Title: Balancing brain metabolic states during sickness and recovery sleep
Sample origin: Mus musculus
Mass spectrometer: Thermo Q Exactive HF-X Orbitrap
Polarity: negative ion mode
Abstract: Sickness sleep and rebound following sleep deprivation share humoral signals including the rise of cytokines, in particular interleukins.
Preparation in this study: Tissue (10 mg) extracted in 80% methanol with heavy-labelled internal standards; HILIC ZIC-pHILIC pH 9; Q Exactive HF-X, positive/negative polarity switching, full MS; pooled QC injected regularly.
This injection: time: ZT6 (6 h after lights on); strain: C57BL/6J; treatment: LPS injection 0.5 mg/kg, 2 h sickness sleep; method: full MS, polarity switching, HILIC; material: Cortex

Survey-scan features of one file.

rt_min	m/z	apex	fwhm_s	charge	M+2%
1.83	163.0625	3.2e6	3	-	-
1.83	134.0360	3.0e6	4	-	-
1.83	145.0519	3.0e6	4	-	-
1.83	148.0516	2.9e6	4	-	-
1.83	133.0519	2.6e6	4	-	-
1.83	89.0244	2.4e6	59	-	-
1.83	122.0359	2.3e6	4	-	-
1.83	171.0677	2.2e6	4	-	-
1.83	136.0516	2.2e6	4	-	-
1.83	123.0563	2.2e6	4	-	-
1.83	91.0301	2.1e6	3	-	-
1.83	118.0410	1.8e6	4	-	-
1.83	120.0567	1.7e6	4	-	-
1.83	147.0676	1.7e6	4	-	-
1.83	159.0677	1.6e6	4	-	-
1.83	175.0625	1.5e6	6	-	-
1.83	108.0203	1.4e6	4	-	-
1.83	130.0410	1.4e6	4	-	-
1.83	92.0254	1.4e6	3	-	-
1.83	177.0781	1.3e6	6	-	-
1.83	150.0672	1.3e6	4	-	-
1.83	124.0515	1.3e6	3	-	-
1.83	162.0673	1.1e6	4	-	-
1.83	189.0779	1.1e6	4	-	-
1.83	149.0468	1.1e6	4	-	-
1.83	82.0411	1.0e6	3	-	-
1.83	186.0785	1.0e6	3	-	-
1.83	105.0458	1.0e6	6	-	-
1.83	78.9590	1.0e6	10	-	-
1.83	173.0832	9.9e5	6	-	-
1.83	172.0629	9.9e5	4	-	-
1.83	137.0356	9.4e5	6	-	-
1.83	161.0466	9.1e5	3	-	-
1.83	135.0675	8.9e5	3	-	-
1.83	187.0622	8.8e5	4	-	-
1.83	125.0356	8.2e5	7	-	-
1.83	110.0359	7.9e5	6	-	-
1.83	144.0567	7.8e5	4	-	-
1.83	121.0407	7.8e5	6	-	-
1.83	146.0723	7.3e5	4	-	-
1.83	95.0251	6.9e5	4	-	-
1.83	111.0199	6.6e5	4	-	-
1.83	138.0672	6.5e5	4	-	-
1.83	244.1189	5.8e5	15	-	-
1.83	184.0620	5.7e5	9	-	-
1.83	126.0308	5.4e5	12	-	-
1.83	166.0619	5.3e5	6	-	-
1.83	134.0723	5.0e5	4	-	-
1.83	201.0777	4.9e5	4	-	-
1.83	202.0387	4.7e5	5	-	-
1.83	159.0307	4.6e5	4	-	-
1.83	139.0512	4.4e5	6	-	-
1.83	127.0512	4.2e5	7	-	-
1.83	135.0563	4.0e5	4	-	-
1.83	161.0832	3.9e5	4	-	-
1.83	122.0723	3.6e5	6	-	-
1.83	113.0356	3.5e5	6	-	-
1.83	135.0309	3.5e5	3	-	-
1.83	164.0828	3.4e5	4	-	-
1.83	217.0730	3.2e5	3	-	-
1.83	199.0622	3.1e5	4	-	-
1.83	114.0195	2.9e5	9	-	-
1.84	187.0974	7.0e5	7	-	-
1.84	146.0459	2.7e5	12	-	-
1.86	169.0982	3.6e6	8	1	-
1.86	188.0927	1.9e6	7	-	-
1.86	102.0560	1.1e6	9	-	-
1.86	237.0914	6.6e5	5	-	-
1.86	86.9746	5.8e5	10	-	-
1.86	215.0924	3.3e5	12	-	-
1.88	123.0216	4.2e6	9	1	-
1.88	128.0352	3.5e6	7	1	-
1.88	96.9695	1.9e6	37	-	-
1.88	156.9460	1.7e6	9	-	-
1.88	234.9233	8.2e5	8	-	-
1.88	147.0299	4.4e5	12	-	-
1.88	159.0661	3.8e5	15	-	-
1.88	116.9284	3.6e5	21	-	-
1.88	252.9339	3.1e5	8	-	-
1.90	166.9936	1.4e6	90	-	-
1.90	171.0662	8.5e5	9	-	-
1.90	101.0243	6.5e5	97	-	-
1.90	242.1034	6.3e5	11	1	-
1.90	139.0164	3.8e5	11	-	-
1.90	140.0716	3.6e5	15	-	-
1.90	200.9989	3.1e5	8	-	-
1.92	170.9968	1.4e6	13	-	-
1.92	94.9903	2.7e5	20	-	-
1.96	168.0500	8.8e5	19	-	-
1.98	77.0129	2.3e6	4	-	-
1.98	167.0575	9.7e5	27	-	-
1.98	377.1419	6.8e5	21	-	-
1.98	206.0466	3.2e5	22	-	-
1.99	172.9577	6.8e5	19	-	-
2.01	101.0606	4.0e6	6	-	-
2.01	143.1075	2.9e6	3	-	-
2.05	75.0032	3.7e6	6	-	-
2.05	75.0204	8.7e5	6	-	-
2.11	129.0919	2.5e6	21	-	-
2.11	108.9961	3.4e5	37	-	-
2.11	150.0040	2.8e5	19	-	-
2.13	93.0344	4.2e6	10	-	-
2.13	138.0195	4.0e6	8	-	-
2.13	87.0450	3.5e6	28	-	-
2.14	84.0090	2.0e6	33	-	-
2.14	105.0556	6.8e5	111	-	-
2.14	123.9018	5.0e5	20	-	-
2.14	246.9051	2.7e5	64	-	-
2.16	157.1232	4.3e6	30	-	-
2.16	121.0293	4.1e6	6	-	-
2.16	105.9358	7.5e5	17	-	-
2.18	143.1076	3.1e6	12	-	-
2.18	73.0295	2.2e6	12	-	-
2.22	107.9340	3.7e5	16	-	-
2.22	125.9001	3.2e5	15	-	-
2.24	196.8666	2.8e5	11	-	-
2.26	75.0141	4.4e6	7	-	-
2.26	75.0069	2.7e6	4	-	-
2.26	114.9361	1.0e6	21	-	-
2.26	75.0211	8.2e5	8	-	-
2.28	150.0038	3.0e5	10	-	-
2.29	138.0195	3.4e6	7	-	-
2.29	179.0114	1.0e6	47	-	-
2.33	75.0139	4.0e6	4	1	-
2.33	121.0293	3.9e6	9	-	-
2.33	74.9968	9.7e5	17	-	-
2.35	75.0202	9.6e5	11	-	-
2.35	74.9972	7.1e5	11	-	-
2.37	174.0406	1.5e6	244	-	-
2.39	115.0763	4.4e6	15	-	-
2.39	135.9708	3.8e5	40	-	-
2.41	138.0195	3.3e6	27	-	-
2.42	121.0293	4.1e6	6	-	-
2.42	93.0345	3.9e6	63	-	-
2.42	150.0041	3.5e5	17	-	-
2.44	129.0920	2.5e6	11	-	-
2.44	73.0295	2.2e6	11	-	-
2.44	163.0622	3.3e5	8	-	-
2.44	198.9542	2.7e5	58	-	-
2.46	75.0144	2.0e6	4	-	-
2.50	82.0409	3.2e5	9	-	-
2.56	124.9912	4.9e5	11	-	-
2.56	147.0674	4.3e5	8	-	-
2.57	76.9879	6.5e5	8	-	-
2.61	91.0301	4.2e6	8	-	-
2.61	107.0362	3.8e6	7	-	-
2.61	82.0410	3.7e6	5	-	-
2.61	145.0518	3.1e6	7	-	-
2.61	132.0566	2.8e6	8	-	-
2.61	92.0253	2.7e6	8	-	-
2.61	120.0566	2.2e6	8	-	-
2.61	133.0518	2.0e6	9	-	-
2.61	105.0457	1.7e6	9	-	-
2.61	163.0625	1.7e6	8	-	-
2.61	136.0515	1.6e6	7	1	-
2.61	130.0409	1.6e6	6	1	-
2.61	111.0562	1.6e6	8	-	-
2.61	147.0675	1.5e6	7	-	-
2.61	121.0518	1.4e6	8	-	-
2.61	148.0515	1.4e6	8	-	-
2.61	121.0406	1.4e6	15	-	-
2.61	123.0563	1.3e6	9	-	-
2.61	118.0409	1.3e6	8	-	-
2.61	186.0784	1.2e6	8	-	-
2.61	159.0676	1.2e6	6	-	-
2.61	138.0671	1.2e6	6	-	-
2.61	150.0671	1.2e6	8	-	-
2.61	97.0406	1.1e6	8	-	-
2.61	157.0519	1.1e6	7	-	-
2.61	134.0358	1.1e6	8	-	-
2.61	131.0362	1.0e6	8	-	-
2.61	171.0676	9.4e5	7	-	-
2.61	108.0566	9.3e5	6	-	-
2.61	95.0250	8.3e5	8	-	-
2.61	177.0780	8.0e5	7	-	-
2.61	68.0141	8.0e5	8	-	-
2.61	134.0722	7.9e5	6	-	-
2.61	172.0627	7.4e5	8	-	-
2.61	104.0253	7.2e5	5	-	-
2.61	144.0566	7.1e5	8	-	-
2.61	107.0249	6.7e5	8	-	-
2.61	173.0832	6.4e5	7	-	-
2.61	198.0784	6.2e5	8	-	-
2.61	161.0831	6.2e5	7	-	-
2.61	175.0624	6.0e5	8	-	-
2.61	189.0781	5.9e5	7	-	-
2.61	146.0722	5.9e5	8	-	-
2.61	123.0675	5.7e5	6	-	-
2.61	116.0253	5.2e5	6	-	-
2.61	135.0674	4.9e5	7	-	-
2.61	140.0464	4.6e5	8	-	-
2.61	69.0094	4.3e5	9	-	-
2.61	108.0202	4.0e5	9	-	-
2.61	67.0301	4.0e5	6	-	-
2.61	90.0097	3.6e5	7	-	-
2.61	165.0780	3.6e5	8	-	-
2.61	93.0093	3.4e5	6	-	-
2.61	65.9984	3.4e5	8	-	-
2.61	160.0627	3.2e5	6	-	-
2.61	79.0301	3.2e5	5	-	-
